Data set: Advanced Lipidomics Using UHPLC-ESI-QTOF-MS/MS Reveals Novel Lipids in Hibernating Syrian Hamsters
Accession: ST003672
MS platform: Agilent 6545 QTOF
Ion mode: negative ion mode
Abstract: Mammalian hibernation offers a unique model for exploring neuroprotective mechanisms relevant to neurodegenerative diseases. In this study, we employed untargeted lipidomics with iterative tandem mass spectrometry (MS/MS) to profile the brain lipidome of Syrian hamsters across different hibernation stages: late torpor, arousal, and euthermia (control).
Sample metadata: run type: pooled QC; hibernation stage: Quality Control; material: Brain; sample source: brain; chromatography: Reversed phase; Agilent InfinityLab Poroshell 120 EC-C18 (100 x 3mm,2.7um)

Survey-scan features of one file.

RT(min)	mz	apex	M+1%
2.25	598.254	1.5e3	32
2.25	702.240	1.3e3	37
2.25	686.265	1.1e3	45
2.25	828.290	1.1e3	50
2.25	664.283	5.0e3	33
2.25	746.287	2.1e3	36
2.25	620.236	1.7e3	21
2.25	608.276	1.4e3	41
2.25	1023.546	8.5e2	-
2.25	690.278	8.2e2	-
2.28	338.269	2.4e3	26
2.28	572.299	8.9e2	-
2.30	120.039	1.4e3	-
2.30	476.278	2.5e3	27
2.32	509.288	2.8e3	26
2.32	431.302	1.1e3	-
2.35	169.984	9.7e2	-
2.36	143.991	1.1e3	-
2.36	323.259	9.8e2	-
2.37	335.220	2.2e3	28
2.37	415.270	1.1e3	-
2.37	417.223	7.8e2	-
2.38	151.026	9.4e2	-
2.38	169.972	7.8e2	-
2.39	423.251	3.3e3	35
2.40	175.149	7.9e2	-
2.40	363.209	2.8e3	29
2.40	655.244	2.3e3	39
2.40	301.217	2.2e3	26
2.40	529.195	1.4e3	-
2.40	733.526	9.6e2	37
2.40	633.179	9.1e2	-
2.40	715.182	9.0e2	-
2.40	551.176	8.9e2	-
2.40	352.285	8.1e2	-
2.40	473.191	7.8e2	-
2.41	1248.233	4.6e3	45
2.41	435.229	4.4e3	25
2.41	573.242	4.1e3	33
2.41	412.211	3.3e3	25
2.41	759.457	3.0e3	45
2.41	349.214	3.0e3	-
2.41	553.400	2.6e3	41
2.41	447.191	2.5e3	22
2.41	545.210	2.2e3	33
2.41	229.195	2.2e3	15
2.41	841.461	1.7e3	60
2.41	411.215	1.6e3	-
2.41	666.485	1.5e3	55
2.41	463.207	1.2e3	-
2.41	385.191	1.2e3	38
2.41	735.522	1.2e3	56
2.41	923.463	1.0e3	59
2.41	249.186	9.9e2	-
2.41	434.233	9.7e2	-
2.41	822.565	9.5e2	64
2.41	813.429	9.5e2	42
2.41	429.208	8.8e2	-
2.41	392.245	8.3e2	-
2.42	393.241	3.1e3	28
2.42	191.180	2.0e3	-
2.42	305.215	1.7e3	22
2.42	431.218	1.1e3	-
2.42	517.233	1.0e3	33
2.42	636.348	9.8e2	-
2.42	309.222	8.4e2	-
2.44	502.294	8.3e2	-
2.45	526.293	9.6e2	-
2.50	241.217	6.5e3	19
2.50	366.301	1.6e3	-
2.50	146.966	1.4e3	-
2.50	452.277	4.0e3	28
2.50	116.972	8.8e2	-
2.50	305.022	8.8e2	-
2.52	356.280	3.0e3	32
2.52	228.938	1.1e3	-
2.53	361.259	3.8e3	27
2.53	200.892	1.5e3	-
2.53	347.011	1.3e3	-
2.54	349.274	1.4e3	-
2.54	143.991	9.3e2	-
2.55	449.267	3.3e3	24
2.55	473.282	1.0e3	-
2.56	407.281	8.4e2	-
2.57	549.241	4.5e3	23
2.57	713.245	8.3e2	-
2.57	609.179	8.0e2	-
2.57	368.245	7.9e2	-
2.58	325.214	3.2e3	27
2.58	793.461	2.3e3	48
2.58	285.221	2.3e3	23
2.58	631.244	2.0e3	34
2.58	642.484	1.7e3	53
2.58	387.215	1.6e3	-
2.58	505.194	1.5e3	-
2.58	439.207	1.4e3	27
2.58	589.235	1.4e3	-
2.58	521.210	1.2e3	-
2.58	407.216	1.1e3	-
2.58	875.464	1.1e3	59
2.58	391.224	8.8e2	-
2.58	461.222	8.0e2	-
2.59	1224.233	5.9e3	46
2.59	711.457	4.2e3	46
2.59	529.401	4.1e3	33
2.59	388.211	3.8e3	21
2.59	369.242	3.0e3	31
2.59	711.522	2.5e3	50
2.59	423.191	2.0e3	-
2.59	410.233	1.6e3	-
2.59	723.540	1.4e3	50
2.59	709.526	1.3e3	43
2.59	493.234	1.0e3	35
2.59	399.220	9.2e2	-
2.59	543.224	7.8e2	-
2.60	580.359	4.7e3	31
2.60	411.230	4.3e3	27
2.60	880.567	2.6e3	49
2.60	231.212	1.7e3	24
2.60	299.258	1.6e3	-
2.60	962.571	1.4e3	58
2.60	592.301	1.4e3	33
2.60	361.191	1.1e3	-
2.60	480.312	1.9e3	34
2.60	282.251	1.0e3	-
2.60	1049.678	1.0e3	54
2.60	530.301	8.8e2	-
2.60	674.304	8.5e2	-
2.61	718.352	3.1e3	36
2.61	491.238	2.1e3	36
2.61	502.293	1.6e3	35
2.61	800.354	1.4e3	-
2.61	1044.573	8.6e2	46
2.62	557.353	8.2e2	-
2.62	637.234	7.8e2	-
2.63	658.331	8.2e2	-
2.64	514.325	8.4e2	-
2.65	526.293	4.6e3	31
2.65	608.297	8.3e2	-
2.67	227.201	6.3e3	16
2.67	443.240	1.8e3	25
2.67	321.244	1.5e3	24
2.67	377.216	1.5e3	-
2.67	379.212	1.3e3	-
2.67	599.319	9.9e2	-
2.68	361.236	4.5e3	28
2.68	479.321	2.2e3	-
2.68	395.240	7.9e2	-
2.69	560.295	3.1e3	26
2.69	780.290	8.2e2	-
2.69	525.241	7.9e2	-
2.70	534.281	5.5e3	28
2.70	616.284	3.1e3	35
2.70	642.298	1.8e3	32
2.70	698.287	1.4e3	41
2.70	724.302	8.8e2	38
2.71	430.296	4.6e3	36
2.71	291.232	1.5e3	21
2.72	524.299	8.4e2	-
2.75	364.960	1.0e3	-
2.75	528.309	5.6e3	30
2.75	180.940	1.4e3	-
2.76	111.004	2.5e3	-
2.76	826.370	1.6e3	46
2.76	700.320	9.2e2	-
2.76	625.273	8.6e2	-
2.76	610.313	7.9e2	48
2.77	744.367	3.7e3	40
2.77	151.995	2.0e3	-
2.77	517.254	1.8e3	32
2.77	407.257	1.1e3	-
2.77	663.249	9.2e2	-
2.77	618.316	9.1e2	31
2.77	537.343	8.2e2	-
2.78	606.356	1.4e3	-
2.78	285.270	1.4e3	-
2.78	506.324	1.0e3	41
2.78	502.293	9.5e2	-
2.79	346.274	3.2e3	24
2.80	594.342	1.3e3	26
2.80	305.248	6.1e3	31
2.80	382.296	4.1e3	31
2.80	370.297	1.0e3	-
2.81	630.377	9.8e2	-
2.84	110.007	1.3e3	-
2.84	206.936	8.2e2	-
2.85	681.323	8.7e2	-
2.85	461.290	2.5e3	-
2.85	576.269	1.0e3	-
2.85	668.294	8.4e2	35
2.86	642.300	6.3e3	28
2.86	724.303	2.4e3	37
2.86	586.290	1.5e3	30
2.86	500.275	1.2e3	-
2.86	598.252	7.8e2	-
2.86	979.575	7.8e2	-
2.87	806.305	1.7e3	43
2.87	664.281	1.4e3	37
2.87	957.594	7.8e2	-
2.88	746.283	8.9e2	-
2.88	624.252	7.9e2	-
2.89	169.973	8.6e2	-
2.89	710.288	8.0e2	-
2.90	546.280	2.0e3	27
2.90	692.315	1.7e3	34
2.90	305.215	1.7e3	24
2.90	655.422	9.9e2	42
2.90	468.304	8.7e2	-
2.91	411.251	4.3e3	25
2.91	433.272	3.5e3	27
2.91	610.312	2.3e3	36
2.91	493.254	1.1e3	-
2.91	628.284	9.9e2	48
2.91	429.228	9.7e2	-
2.92	285.266	2.3e3	-
2.92	427.231	1.3e3	-
2.93	341.305	2.1e3	-
2.94	551.343	8.5e2	-
2.94	437.246	7.8e2	-
2.95	437.290	2.8e3	33
2.95	1006.009	1.3e3	-
2.95	309.221	1.2e3	-
2.95	387.274	1.1e3	-
2.97	375.275	1.0e3	-
2.97	169.984	7.9e2	-
2.98	143.991	1.3e3	-
2.99	347.010	1.6e3	-
2.99	403.231	7.8e2	-
3.00	387.251	2.3e3	27
3.00	469.254	8.3e2	-
3.01	511.016	9.8e2	-
3.01	550.314	8.1e2	41
3.04	342.246	1.1e3	-
3.05	407.315	1.3e3	-
3.05	285.220	1.3e3	-
3.05	417.286	8.0e2	-
3.06	518.286	2.9e3	37
3.06	600.289	1.4e3	24
3.06	707.236	8.9e2	29
3.06	188.959	8.4e2	-
3.07	282.956	1.5e3	-
3.07	377.228	1.5e3	-
3.07	321.241	1.2e3	-
3.07	623.236	1.0e3	33
3.07	495.225	9.9e2	-
3.07	313.192	8.9e2	-
3.08	501.242	5.5e3	25
3.08	533.455	5.0e3	32
3.08	1176.233	4.2e3	30
3.08	615.458	3.5e3	38
3.08	697.461	3.0e3	34
3.08	481.401	2.5e3	31
3.08	340.208	2.2e3	-
3.08	305.215	2.0e3	-
3.08	459.231	1.9e3	-
3.08	779.463	1.6e3	51
3.08	541.234	1.4e3	34
3.08	661.526	1.2e3	54
3.08	861.466	1.1e3	43
3.08	295.225	1.0e3	-
3.09	583.244	3.6e3	26
3.09	663.522	2.2e3	54
3.09	363.230	1.7e3	25
3.09	675.542	1.5e3	54
3.09	351.220	1.5e3	32
3.09	466.308	1.5e3	-
3.09	253.758	1.0e3	-
3.09	413.222	9.7e2	-
3.09	594.484	9.4e2	48
3.09	504.309	8.7e2	40
3.10	665.246	1.2e3	49
3.10	577.228	9.0e2	-
3.10	571.494	9.5e2	-
3.11	375.275	3.4e3	24
3.12	466.302	1.4e3	-
3.13	413.291	1.6e3	30
3.13	158.938	1.0e3	-
3.13	469.007	7.9e2	-
3.14	102.974	9.1e2	-
3.15	593.019	8.9e2	-
3.15	293.248	2.3e3	31
3.15	427.017	8.3e2	-
3.15	345.014	8.1e2	-
3.16	387.251	1.7e3	-
3.16	469.026	1.2e3	-
3.16	169.983	8.1e2	-
3.18	298.274	2.5e3	21
3.18	116.972	1.0e3	-
3.19	246.980	8.0e2	-
3.19	174.953	7.9e2	-
3.20	1006.009	1.2e3	34
3.20	451.282	3.0e3	31
3.21	544.301	6.1e3	28
3.21	626.304	3.1e3	47
3.21	708.307	2.1e3	32
3.21	790.310	9.4e2	-
3.22	648.286	9.9e2	-
3.22	570.295	8.8e2	-
3.23	580.530	1.1e3	-
3.24	290.248	2.0e3	-
3.24	480.325	1.3e3	-
3.25	691.262	1.5e3	-
3.25	421.280	1.1e3	35
3.26	609.260	3.9e3	-
3.26	377.236	2.9e3	27
3.26	687.541	2.2e3	66
3.26	582.377	1.8e3	44
3.26	493.319	1.1e3	-
3.26	871.487	1.0e3	45
3.26	282.159	9.9e2	-
3.26	280.982	9.8e2	-
3.27	749.491	5.3e3	40
3.27	1202.249	5.2e3	32
3.27	689.538	3.7e3	54
3.27	831.495	3.2e3	45
3.27	403.245	2.8e3	23
3.27	567.250	1.6e3	37
3.27	913.495	1.4e3	60
3.27	471.249	1.4e3	43
3.27	341.269	1.2e3	-
3.27	365.231	1.1e3	-
3.27	1053.730	1.1e3	54
3.27	391.252	1.0e3	-
3.27	971.726	1.0e3	61
3.27	421.208	9.0e2	-
3.27	707.480	9.0e2	52
3.27	461.229	8.8e2	-
3.27	393.251	8.6e2	-
3.27	889.723	8.4e2	74
3.27	587.196	8.3e2	-
3.27	448.229	8.3e2	-
3.28	507.416	3.4e3	41
3.28	389.245	3.1e3	22
3.28	701.557	2.8e3	61
3.28	347.257	2.5e3	24
3.28	366.226	2.5e3	34
3.28	485.247	2.5e3	25
3.28	620.500	1.4e3	37
3.28	419.284	1.3e3	31
3.28	789.485	1.2e3	36
3.28	483.210	1.2e3	-
3.28	439.238	1.0e3	-
3.28	321.240	1.0e3	-
3.28	491.323	9.4e2	-
3.28	521.241	9.3e2	-
3.28	282.927	9.2e2	-
3.28	403.210	8.0e2	-
3.29	610.264	1.2e3	37
3.29	553.251	1.1e3	-
3.30	228.938	1.4e3	-
3.30	649.252	1.1e3	39
3.30	463.326	9.5e2	-
3.30	635.501	2.1e3	44
3.30	717.504	1.3e3	44
3.30	733.251	9.3e2	-
3.31	659.275	1.2e3	-
3.31	439.259	1.0e3	-
3.32	495.270	3.0e3	31
3.32	429.247	2.7e3	37
3.32	577.273	1.7e3	36
3.32	416.242	1.1e3	-
3.32	170.968	8.5e2	-
3.33	606.546	6.1e3	45
3.33	656.562	1.6e3	52
3.35	360.267	8.1e2	-
3.36	324.290	4.6e3	30
3.36	562.312	1.5e3	-
3.36	644.315	9.5e2	-
3.39	611.525	3.6e3	38
3.39	375.272	2.1e3	38
3.39	396.278	7.9e2	-
3.40	365.247	6.1e3	19
3.40	585.509	3.2e3	39
3.40	613.540	2.6e3	32
3.40	397.273	1.6e3	-
3.40	395.278	1.3e3	-
3.40	599.525	1.0e3	59
3.41	441.280	2.0e3	17
3.41	146.966	1.6e3	-
3.41	439.306	1.4e3	31
3.41	423.270	1.1e3	-
3.42	434.327	6.4e3	31
3.42	942.006	9.4e2	-
3.42	355.284	8.1e2	-
3.43	463.306	2.2e3	33
3.44	487.326	1.6e3	34
3.44	530.323	9.8e2	-
3.44	746.383	2.1e3	46
3.44	1006.009	1.1e3	-
3.44	828.387	9.6e2	50
3.44	608.372	8.3e2	-
3.45	316.264	4.4e3	33
3.45	152.992	3.9e3	-
3.45	664.379	3.8e3	41
3.45	319.263	2.9e3	32
3.46	365.264	1.3e3	-
3.46	468.281	1.0e3	-
3.47	519.289	1.0e3	-
3.47	670.329	9.2e2	-
3.48	471.334	2.1e3	32
